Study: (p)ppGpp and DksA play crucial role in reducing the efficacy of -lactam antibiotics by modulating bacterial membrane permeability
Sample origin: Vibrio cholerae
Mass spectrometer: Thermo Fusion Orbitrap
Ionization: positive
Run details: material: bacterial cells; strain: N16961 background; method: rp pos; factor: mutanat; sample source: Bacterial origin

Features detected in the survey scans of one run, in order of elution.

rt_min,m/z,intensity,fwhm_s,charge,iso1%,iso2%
8.23,251.1853,3.3e4,289,-,-,-
8.23,750.6987,2.1e4,5,3,174,-
8.23,273.1672,2.1e4,16,-,-,-
8.23,273.0734,1.7e4,9,-,-,-
8.23,475.2918,9.5e3,12,-,-,-
8.23,241.1798,6.9e3,12,-,-,-
8.23,404.1273,5.4e3,28,-,-,-
8.26,247.0853,3.3e4,7,-,-,-
8.26,180.1595,3.1e4,5,-,-,-
8.26,229.0505,2.4e4,11,-,-,-
8.26,205.0471,1.8e4,7,-,-,-
8.26,107.0856,1.5e4,44,-,-,-
8.26,207.0686,9.8e3,12,-,-,-
8.26,213.1598,9.2e3,7,-,-,-
8.26,247.2268,8.4e3,287,-,-,-
8.26,208.1777,6.3e3,48,-,-,-
8.26,225.1851,6.1e3,50,-,-,-
8.26,104.0788,5.9e3,37,-,-,-
8.29,191.1043,3.1e4,9,-,-,-
8.29,167.1066,2.2e4,30,-,-,-
8.29,277.2651,1.2e4,241,-,-,-
8.32,125.0962,4.0e4,316,-,-,-
8.32,290.2690,2.7e4,11,-,-,-
8.32,181.1223,1.2e4,57,-,-,-
8.32,189.0887,1.1e4,11,-,-,-
8.32,109.0761,9.1e3,291,-,-,-
8.32,201.1121,8.0e3,27,-,-,-
8.32,119.0856,5.3e3,21,-,-,-
8.35,217.1435,3.6e4,9,-,-,-
8.35,189.1122,2.2e4,12,-,-,-
8.35,455.3228,2.0e4,7,-,-,-
8.35,203.1278,1.8e4,9,-,-,-
8.35,171.1014,1.6e4,11,-,-,-
8.35,329.1572,9.7e3,7,-,-,-
8.35,175.9852,8.9e3,76,-,-,-
8.35,167.0703,4.8e3,14,-,-,-
8.38,171.1492,4.1e4,21,-,-,-
8.38,136.0216,2.2e4,89,-,-,-
8.38,711.7146,2.0e4,11,3,102,-
8.38,163.0605,9.9e3,25,-,-,-
8.38,159.9823,9.7e3,101,-,-,-
8.38,231.0991,7.7e3,16,-,-,-
8.38,212.0530,6.1e3,60,-,-,-
8.38,181.0859,5.6e3,21,-,-,-
8.41,227.1254,3.2e4,11,-,-,-
8.41,195.0992,2.9e4,12,-,-,-
8.41,104.9635,2.2e4,154,-,-,-
8.41,141.0139,2.0e4,172,-,-,-
8.41,246.2428,1.7e4,11,-,-,-
8.41,173.9848,9.7e3,103,-,-,-
8.41,181.0711,9.6e3,27,-,-,-
8.41,185.0807,9.0e3,16,-,-,-
8.41,221.0784,8.1e3,7,-,-,-
8.41,179.1046,7.0e3,76,-,-,-
8.41,271.1152,6.8e3,11,-,-,-
8.41,134.0380,6.4e3,80,-,-,-
8.41,207.1368,5.0e3,23,-,-,-
8.41,405.1246,4.2e3,23,-,-,-
8.44,195.0650,2.3e4,7,-,-,-
8.44,209.1173,1.3e4,21,-,-,-
8.44,118.0686,8.6e3,303,-,-,-
8.44,235.0940,7.2e3,21,-,-,-
8.44,225.1482,6.8e3,27,-,-,-
8.44,374.0977,6.8e3,18,-,-,-
8.44,225.1116,6.7e3,28,-,-,-
8.44,192.0084,5.0e3,11,-,-,-
8.47,317.1411,3.8e4,87,-,-,-
8.47,180.0512,3.0e4,32,-,-,-
8.47,229.1411,1.4e4,11,-,-,-
8.47,166.0355,1.1e4,35,-,-,-
8.47,159.9692,1.0e4,71,-,-,-
8.47,237.1104,7.9e3,46,-,-,-
8.47,189.0910,7.0e3,9,-,-,-
8.47,306.3004,6.8e3,14,-,-,-
8.47,163.9876,5.7e3,21,-,-,-
8.50,165.0910,1.4e4,62,-,-,-
8.50,197.1148,1.3e4,35,-,-,-
8.50,455.1314,9.6e3,12,-,-,-
8.50,247.0941,9.3e3,12,-,-,-
8.50,243.0992,8.3e3,12,-,-,-
8.50,221.1164,7.5e3,23,-,-,-
8.53,185.0808,1.1e4,37,-,-,-
8.53,209.0784,7.6e3,11,-,-,-
8.53,256.0792,7.2e3,50,-,-,-
8.53,195.1016,7.1e3,71,-,-,-
8.53,151.0053,6.0e3,34,-,-,-
8.55,107.9669,2.1e4,167,-,-,-
8.55,383.2640,2.0e4,9,-,-,-
8.55,202.0331,1.7e4,53,-,-,-
8.55,464.1438,7.2e3,30,-,-,-
8.55,479.1434,6.7e3,23,-,-,-
8.55,116.0529,6.7e3,18,-,-,-
8.55,311.2558,6.6e3,30,-,-,-
8.55,219.0276,4.9e3,12,-,-,-
8.58,471.1263,2.5e4,7,-,-,-
8.58,94.0653,1.3e4,191,-,-,-
8.58,191.9721,1.2e4,94,-,-,-
8.58,307.1158,1.2e4,25,-,-,-
8.58,291.1203,8.0e3,18,-,-,-
8.58,128.1071,5.3e3,25,-,-,-
